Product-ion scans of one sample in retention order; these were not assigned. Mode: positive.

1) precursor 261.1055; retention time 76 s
W <4%:
141.071 158.971
M 4-15%:
107.012 120.046 136.043 152.979 154.045 155.051 176.981 194.994 197.106
S 15-50%:
116.951 134.964
Vs >50%:
98.937

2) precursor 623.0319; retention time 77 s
M 4-15%:
289.928 331.941 351.948 415.964 457.979 541.004
S 15-50%:
393.962 413.969 455.981 475.988 477.984 558.014
Vs >50%:
540.003 623.032

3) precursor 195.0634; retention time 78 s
M 4-15%:
70.022 72.894 83.020 98.023 123.009 124.078 139.037 142.922 154.044
S 15-50%:
110.035 132.926 150.939 195.063
Vs >50%:
138.035

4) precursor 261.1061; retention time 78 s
W <4%:
99.941 136.043 155.051 158.969 176.981 194.994 197.104 200.958
M 4-15%:
107.013 120.046 152.977
S 15-50%:
116.951 134.964
Vs >50%:
98.937

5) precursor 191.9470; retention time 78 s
M 4-15%:
72.895 83.019 111.020 112.952 123.008 132.928 134.963 142.924 150.942 152.979
S 15-50%:
98.939 110.036
Vs >50%:
138.035

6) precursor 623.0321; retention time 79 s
M 4-15%:
289.927 331.942 351.949 415.965 457.977 541.005
S 15-50%:
393.962 413.969 455.982 475.989 477.985 558.015
Vs >50%:
540.004 623.031

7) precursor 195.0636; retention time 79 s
W <4%:
72.893 98.022 124.076 142.923
M 4-15%:
70.021 83.020 139.037 150.939 154.043
S 15-50%:
110.036 123.009 132.926 195.063
Vs >50%:
138.034

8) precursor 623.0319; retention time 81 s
M 4-15%:
289.927 331.942 351.949 413.969 415.965 457.979 541.006
S 15-50%:
393.962 455.982 475.989 477.984 558.015
Vs >50%:
540.004 623.032

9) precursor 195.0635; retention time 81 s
M 4-15%:
70.021 72.894 83.019 109.003 124.078 139.037 142.923 154.044
S 15-50%:
110.035 123.008 132.926 150.939 195.063
Vs >50%:
138.035

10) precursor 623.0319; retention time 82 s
M 4-15%:
289.927 331.941 351.949 415.965 457.978 541.007
S 15-50%:
393.961 413.969 455.982 475.988 477.984 558.016
Vs >50%:
540.003 623.032

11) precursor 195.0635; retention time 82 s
M 4-15%:
70.021 72.894 83.019 109.004 123.009 124.080 139.037 142.922 154.045
S 15-50%:
110.035 132.926 150.938 195.064
Vs >50%:
138.035

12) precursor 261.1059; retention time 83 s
M 4-15%:
70.022 91.015 98.022 113.036 152.977 154.045 155.051 158.968 188.081
S 15-50%:
107.013 116.951 134.964 136.043
Vs >50%:
98.937

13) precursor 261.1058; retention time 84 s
M 4-15%:
70.021 91.015 98.021 113.035 119.014 152.977 155.051 261.106
S 15-50%:
116.951 134.965 136.044 154.044
Vs >50%:
98.937 107.013

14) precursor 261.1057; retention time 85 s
M 4-15%:
70.022 91.014 98.022 113.036 119.015 152.977 155.052 194.993
S 15-50%:
116.951 134.964 136.044 154.044
Vs >50%:
98.937 107.013

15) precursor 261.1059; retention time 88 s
W <4%:
119.015 176.981 188.082
M 4-15%:
98.022 113.037 152.979 154.043 155.052 194.995
S 15-50%:
107.012 116.951 134.965 136.045
Vs >50%:
98.937

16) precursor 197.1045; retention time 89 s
S 15-50%:
70.021 72.894 98.022 98.937 110.035 116.951 123.009 124.078 132.926 150.939 169.106 195.063
Vs >50%:
138.034 154.044

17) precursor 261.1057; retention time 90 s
W <4%:
99.942 158.967 194.994
M 4-15%:
98.021 119.015 136.044 152.978 154.045 155.052 176.979
S 15-50%:
107.013 116.951 134.964
Vs >50%:
98.937

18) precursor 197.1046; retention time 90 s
S 15-50%:
70.021 98.022 98.937 110.035 116.951 123.009 124.078 132.926 150.939 169.105 195.063 197.104
Vs >50%:
138.035 154.044

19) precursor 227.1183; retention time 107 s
M 4-15%:
68.005 72.000 125.036 143.050
S 15-50%:
86.056 114.019 136.081 153.110 170.041 181.071 199.120
Vs >50%:
86.020 114.056 227.118

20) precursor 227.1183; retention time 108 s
M 4-15%:
80.009 143.050 153.109 154.094
S 15-50%:
68.005 72.000 86.056 114.056 170.041 199.119
Vs >50%:
86.019 114.020 136.081 227.118

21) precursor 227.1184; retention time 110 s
M 4-15%:
72.000 86.055 126.021 153.110 154.093 182.091
S 15-50%:
68.005 114.056 170.040 199.120
Vs >50%:
86.019 114.019 136.080 227.118

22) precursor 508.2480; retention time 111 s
M 4-15%:
130.969 209.082 211.123 295.073 309.092 331.107 373.186 419.195 420.200 423.137
S 15-50%:
227.092 391.199 508.248
Vs >50%:
110.035

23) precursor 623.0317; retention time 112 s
M 4-15%:
289.927 331.941 351.949 415.966 457.977 541.006
S 15-50%:
393.961 413.969 455.982 475.988 477.984 558.014
Vs >50%:
540.003 623.032

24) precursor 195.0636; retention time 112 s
W <4%:
98.022 142.923
M 4-15%:
72.894 83.019 109.003 124.078 132.925 139.036 150.939 154.044
S 15-50%:
110.035 123.009 195.064
Vs >50%:
138.035

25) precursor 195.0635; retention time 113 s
W <4%:
70.021 72.894 98.022 142.922
M 4-15%:
83.019 109.003 132.926 139.037 150.939 154.044
S 15-50%:
110.035 123.009 195.063
Vs >50%:
138.035

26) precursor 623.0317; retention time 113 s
M 4-15%:
289.929 331.941 351.949 415.965 457.978 541.007
S 15-50%:
393.961 413.970 455.980 475.989 477.985 558.014
Vs >50%:
540.004 623.032

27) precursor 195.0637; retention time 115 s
W <4%:
70.021 98.022 124.078
M 4-15%:
72.893 83.019 109.003 132.926 139.038 150.939 154.045
S 15-50%:
110.035 123.009 195.063
Vs >50%:
138.035

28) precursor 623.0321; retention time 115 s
M 4-15%:
289.928 331.941 351.949 413.968 415.965 457.978 541.004
S 15-50%:
393.962 455.981 475.987 477.984 558.014
Vs >50%:
540.003 623.032

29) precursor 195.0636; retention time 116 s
W <4%:
70.022 70.914 98.022
M 4-15%:
72.894 83.019 109.003 132.926 139.038 150.940 154.044
S 15-50%:
110.035 123.009 195.063
Vs >50%:
138.035

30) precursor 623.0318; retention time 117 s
M 4-15%:
289.928 331.941 351.949 457.977 541.006
S 15-50%:
393.961 413.969 415.965 455.981 475.989 477.984 558.014
Vs >50%:
540.003 623.031

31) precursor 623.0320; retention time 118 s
M 4-15%:
289.928 331.942 351.949 457.978 541.006
S 15-50%:
393.962 413.969 415.965 455.981 475.989 477.984 558.014
Vs >50%:
540.004 623.032

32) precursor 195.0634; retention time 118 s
W <4%:
98.022 124.079 142.923
M 4-15%:
72.893 83.019 109.003 123.009 132.926 139.038 150.939 154.044
S 15-50%:
110.035 195.063
Vs >50%:
138.035

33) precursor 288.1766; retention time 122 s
M 4-15%:
69.024 98.939 118.052 130.968 150.941 153.112 171.085 227.116 245.002
S 15-50%:
72.037 129.071
Vs >50%:
86.056

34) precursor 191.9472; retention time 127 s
W <4%:
83.018
M 4-15%:
98.937 116.953 123.010 130.967 132.925 141.989
S 15-50%:
110.035
Vs >50%:
138.034

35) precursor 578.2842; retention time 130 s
M 4-15%:
129.072 130.055 148.013 185.066 259.055 267.113
S 15-50%:
175.083 268.112 312.180 332.119 350.124 376.181 514.286
Vs >50%:
229.134

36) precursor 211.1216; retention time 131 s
M 4-15%:
72.893 139.102 150.937
S 15-50%:
86.056 110.033 114.057 153.036 155.125 183.123
Vs >50%:
70.021 98.022 138.097 154.045 211.122

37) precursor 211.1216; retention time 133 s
M 4-15%:
72.002 127.054 148.944 153.038
S 15-50%:
86.055 98.022 114.056 132.926 150.939 183.123
Vs >50%:
70.021 138.096 154.044 211.121

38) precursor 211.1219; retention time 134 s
M 4-15%:
72.000 110.032 132.928 155.046
S 15-50%:
86.057 98.022 114.056 153.036 155.125 183.123
Vs >50%:
70.021 138.096 154.045 211.120

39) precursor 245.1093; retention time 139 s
M 4-15%:
146.029
S 15-50%:
98.938 120.046 130.033 155.047 156.052 167.046 168.052 170.069 171.077
Vs >50%:
154.043 157.059 172.085 182.070

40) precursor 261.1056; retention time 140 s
M 4-15%:
86.020 103.017 110.036 134.965 152.978 160.085 170.042 170.069 176.980 187.098 194.994
S 15-50%:
116.951
Vs >50%:
98.937 120.047

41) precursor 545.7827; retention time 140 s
M 4-15%:
147.046 169.105 204.085 318.156 367.185 368.193
S 15-50%:
70.021 127.053 242.093 283.091 366.681
Vs >50%:
155.052 203.080 260.105

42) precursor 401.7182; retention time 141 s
S 15-50%:
70.021 84.040 129.069 130.017 181.108 183.123 227.082 233.108 261.106 281.181 299.193
Vs >50%:
136.044 147.046 244.110

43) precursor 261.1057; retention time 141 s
M 4-15%:
68.005 86.018 103.017 158.971 170.069 176.981 215.097
S 15-50%:
116.951 134.965 160.084 170.042 187.097
Vs >50%:
98.937 120.046

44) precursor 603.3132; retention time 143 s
W <4%:
360.180
M 4-15%:
70.022 130.017 136.045 169.106 227.080 233.109 245.114 261.108 407.184 603.311
S 15-50%:
147.046 197.104
Vs >50%:
244.110

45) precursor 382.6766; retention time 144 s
M 4-15%:
178.024 259.057 264.117
S 15-50%:
70.021 120.046 129.071 130.053 147.081 185.066 195.053 196.036 217.110
Vs >50%:
167.053 244.146

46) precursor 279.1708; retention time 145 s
M 4-15%:
86.055 158.969 194.993 218.088 230.127
S 15-50%:
84.040 116.036 116.951 129.069 134.964 176.981 191.061 233.113
Vs >50%:
98.937

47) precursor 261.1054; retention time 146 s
M 4-15%:
86.020 103.019 121.051 134.964 169.032 170.070 171.045 233.108 261.106
S 15-50%:
114.020 116.951
Vs >50%:
98.937 120.046 170.041

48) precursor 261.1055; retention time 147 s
W <4%:
91.015 171.044
M 4-15%:
103.017 116.951 121.050 134.964 169.033 170.069 261.106
S 15-50%:
86.020 98.937 114.020
Vs >50%:
120.046 170.042

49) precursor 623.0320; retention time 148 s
M 4-15%:
289.927 331.941 351.949 415.964 457.979 541.007
S 15-50%:
393.962 413.969 455.983 475.989 477.985 558.014
Vs >50%:
540.003 623.031

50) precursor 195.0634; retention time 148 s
W <4%:
72.894 142.923
M 4-15%:
70.021 83.019 98.021 109.004 132.926 139.038 150.938 154.045
S 15-50%:
110.035 123.009 195.063
Vs >50%:
138.035

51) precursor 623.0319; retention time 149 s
M 4-15%:
289.928 331.942 351.949 457.977 541.008
S 15-50%:
393.962 413.969 415.964 455.981 475.988 477.984 558.015
Vs >50%:
540.003 623.031

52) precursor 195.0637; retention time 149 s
W <4%:
70.021 109.004 142.923
M 4-15%:
83.020 98.021 124.078 132.927 139.038 150.940 154.045
S 15-50%:
110.035 123.009 195.063
Vs >50%:
138.035

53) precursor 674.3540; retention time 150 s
W <4%:
130.017 143.087 171.085 234.111
M 4-15%:
147.046 227.081 245.113 261.105 268.148 407.185 505.244
S 15-50%:
233.108 504.241
Vs >50%:
244.110

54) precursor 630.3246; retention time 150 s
W <4%:
130.017 217.098 222.102 484.252
M 4-15%:
129.070 227.083 240.115 369.181 387.193 391.187
S 15-50%:
147.046 245.112 630.324
Vs >50%:
244.110

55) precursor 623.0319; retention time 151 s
M 4-15%:
289.928 331.941 351.949 457.978 541.006
S 15-50%:
393.961 413.969 415.965 455.981 475.988 477.984 558.014
Vs >50%:
540.003 623.032

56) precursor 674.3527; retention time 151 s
W <4%:
70.022 143.087 171.086 234.111 268.148
M 4-15%:
147.046 227.082 245.113 261.105 407.184 504.241 505.245
S 15-50%:
233.109
Vs >50%:
244.110

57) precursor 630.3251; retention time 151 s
M 4-15%:
129.069 197.105 211.121 217.097 227.083 240.114 369.183 387.194 391.188 411.251
S 15-50%:
147.046 245.113 630.325
Vs >50%:
244.110

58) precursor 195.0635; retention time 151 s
W <4%:
98.021
M 4-15%:
70.021 72.893 83.019 109.002 124.078 132.927 139.037 150.938 154.045
S 15-50%:
110.035 123.009 195.064
Vs >50%:
138.034

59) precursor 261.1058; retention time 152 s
W <4%:
86.019 139.973 169.036
M 4-15%:
99.942 103.016 152.978 170.042 170.068 176.982 261.108
S 15-50%:
116.951 120.046 134.964
Vs >50%:
98.937

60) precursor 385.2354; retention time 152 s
W <4%:
128.057 143.087 156.055 171.086 226.135
M 4-15%:
86.056 169.107 216.120 255.116
S 15-50%:
70.021 127.054 155.053 272.143
Vs >50%:
215.117

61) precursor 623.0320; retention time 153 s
M 4-15%:
289.927 331.941 351.949 415.966 457.979 541.005
S 15-50%:
393.962 413.969 455.981 475.988 477.985 558.015
Vs >50%:
540.003 623.031

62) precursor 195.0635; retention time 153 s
W <4%:
70.022 72.895 142.923
M 4-15%:
83.019 98.021 109.005 132.926 139.038 150.939 154.044
S 15-50%:
110.035 123.009 195.063
Vs >50%:
138.035

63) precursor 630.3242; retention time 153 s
S 15-50%:
147.046 155.052 197.103 217.097 227.088 229.134 255.090 272.119 312.181 375.170 518.237 614.299 630.321
Vs >50%:
244.110

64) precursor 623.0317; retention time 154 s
M 4-15%:
289.928 351.949 415.965 457.977 541.006
S 15-50%:
331.941 393.962 413.970 455.981 475.990 477.984 558.015
Vs >50%:
540.003 623.031

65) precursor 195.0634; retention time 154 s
W <4%:
70.021 153.034
M 4-15%:
72.894 83.019 98.021 109.002 132.926 139.037 150.939 154.044
S 15-50%:
110.035 123.009 195.063
Vs >50%:
138.035

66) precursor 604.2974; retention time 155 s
S 15-50%:
116.036 327.161 360.181 441.228 490.234 604.297
Vs >50%:
136.044 169.107 197.105 227.082 233.108 261.105 326.158 489.230

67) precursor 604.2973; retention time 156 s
S 15-50%:
70.021 116.036 360.181 441.227 490.232 604.297
Vs >50%:
136.044 169.106 197.104 227.082 233.108 261.105 326.158 489.230

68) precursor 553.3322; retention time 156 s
W <4%:
130.017 169.105 197.103 212.125
M 4-15%:
70.021 120.047 136.044 227.082 245.109 553.332
S 15-50%:
147.046 183.123 211.122
Vs >50%:
244.110

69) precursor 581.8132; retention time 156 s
M 4-15%:
268.112 556.289
S 15-50%:
143.050 143.087 155.053 171.050 183.124 353.207 381.203 411.717 412.218
Vs >50%:
496.757 497.260 555.286

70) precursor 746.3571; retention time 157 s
M 4-15%:
129.068 147.082 218.114 245.150 356.119 376.181
S 15-50%:
226.135 259.058 488.281 683.361
Vs >50%:
217.112 244.146 682.357 746.356

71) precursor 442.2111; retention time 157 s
S 15-50%:
86.056 102.018 116.036 140.039 181.035 227.045 235.100 253.112
Vs >50%:
110.035 129.069 173.065 203.080 217.060 245.058

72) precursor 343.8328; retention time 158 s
M 4-15%:
187.117 240.109 266.146 288.134
S 15-50%:
70.021 84.040 86.056 120.046 129.069 130.052 147.085 217.111 244.145
Vs >50%:
110.035

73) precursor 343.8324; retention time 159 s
M 4-15%:
86.056 155.060 181.069 240.113
S 15-50%:
70.021 84.040 120.046 129.069 130.054 147.082 184.084 266.141
Vs >50%:
110.036 244.148

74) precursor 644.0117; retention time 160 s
M 4-15%:
70.022 115.052 143.086 227.102 229.098 258.090 375.177
S 15-50%:
198.100 355.151 357.165 455.207 473.238
Vs >50%:
226.097 472.234

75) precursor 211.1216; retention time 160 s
M 4-15%:
139.099 155.125 166.095 194.094
S 15-50%:
72.001 86.056 153.036 183.123
Vs >50%:
70.021 98.022 114.056 138.096 154.045 211.121

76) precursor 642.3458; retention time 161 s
M 4-15%:
70.021 115.050 229.099 356.151 357.168 375.180 454.224
S 15-50%:
198.100 227.101 355.150 455.206 473.236
Vs >50%:
226.097 472.235

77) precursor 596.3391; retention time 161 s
M 4-15%:
171.052 240.147 250.138 521.298
S 15-50%:
70.022 127.053 169.106 197.105 226.132 254.131 329.168 596.340
Vs >50%:
155.052 272.143

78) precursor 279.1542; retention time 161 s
M 4-15%:
84.039 86.056 103.017 107.012 110.036 121.050 129.068 134.964 136.044 191.059 218.088
S 15-50%:
98.937 116.951
Vs >50%:
120.046

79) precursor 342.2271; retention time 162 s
W <4%:
98.022 155.055 184.125 319.080
M 4-15%:
84.040 110.035 120.047 129.069 183.124 211.124 230.137
S 15-50%:
70.021 86.056
Vs >50%:
229.134

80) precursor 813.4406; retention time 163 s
M 4-15%:
286.126 440.237
S 15-50%:
183.122 211.121 244.110 294.166 318.150 529.305 598.327 813.443
Vs >50%:
217.096 312.175 528.300 597.321

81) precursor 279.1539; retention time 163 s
M 4-15%:
86.055 117.035 134.967 179.060 191.062
S 15-50%:
84.039 103.016 105.034 116.951 129.069 152.977 218.087
Vs >50%:
98.937 120.046

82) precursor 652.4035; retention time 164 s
W <4%:
70.021 227.082 311.202 441.247
M 4-15%:
147.046 185.139 197.104 213.137 245.113 310.198 409.274 440.244
S 15-50%:
169.106
Vs >50%:
244.110

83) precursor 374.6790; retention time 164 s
M 4-15%:
70.021 86.056 120.047 130.053 245.148 292.971
S 15-50%:
129.069 147.082 185.067 217.111 226.134 233.075
Vs >50%:
167.054 244.146

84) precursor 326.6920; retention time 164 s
M 4-15%:
183.124 211.122 310.198
S 15-50%:
70.021 72.037 86.056 130.017 197.105 213.137 227.082
Vs >50%:
147.046 169.107 185.140 244.110

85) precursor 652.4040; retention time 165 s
W <4%:
170.110 311.202 409.273
M 4-15%:
70.021 185.140 197.104 213.138 227.082 245.113 310.198 440.243
S 15-50%:
147.046 169.106
Vs >50%:
244.110

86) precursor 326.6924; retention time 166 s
M 4-15%:
183.123 197.104 211.122 245.114
S 15-50%:
72.037 86.056 130.017 213.138 227.082
Vs >50%:
70.021 147.046 169.107 185.139 244.110

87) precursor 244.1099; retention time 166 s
M 4-15%:
98.022 102.931 116.953 121.050 126.045 131.016 155.048
S 15-50%:
70.021 98.937 103.017 153.036 172.085
Vs >50%:
120.047 154.044

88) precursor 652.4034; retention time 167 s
W <4%:
171.048 198.106
M 4-15%:
70.021 147.046 185.142 197.105 213.138 217.096 227.082 310.197 440.246
S 15-50%:
169.106 245.114
Vs >50%:
244.110

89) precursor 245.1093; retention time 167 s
M 4-15%:
84.041 98.936 103.020 111.991 116.950 137.039 155.048 217.111 245.110
S 15-50%:
70.021 153.036 172.086
Vs >50%:
120.046 154.045

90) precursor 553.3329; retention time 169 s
M 4-15%:
70.021 86.056 155.051 183.124 184.082 195.053 211.122 309.129 325.174 440.241 553.331
S 15-50%:
212.080 230.137
Vs >50%:
229.134

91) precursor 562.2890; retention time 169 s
M 4-15%:
70.021 104.016 129.070 130.054 141.034 171.048 175.082 186.070 203.080 316.115 360.183
S 15-50%:
185.067 230.137
Vs >50%:
229.133

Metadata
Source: Paenibacillus
Acquired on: impact HD
Medium: BHI
Treatment: coffee extract
Material: bacterial culture extract
Time: 96 h
Project: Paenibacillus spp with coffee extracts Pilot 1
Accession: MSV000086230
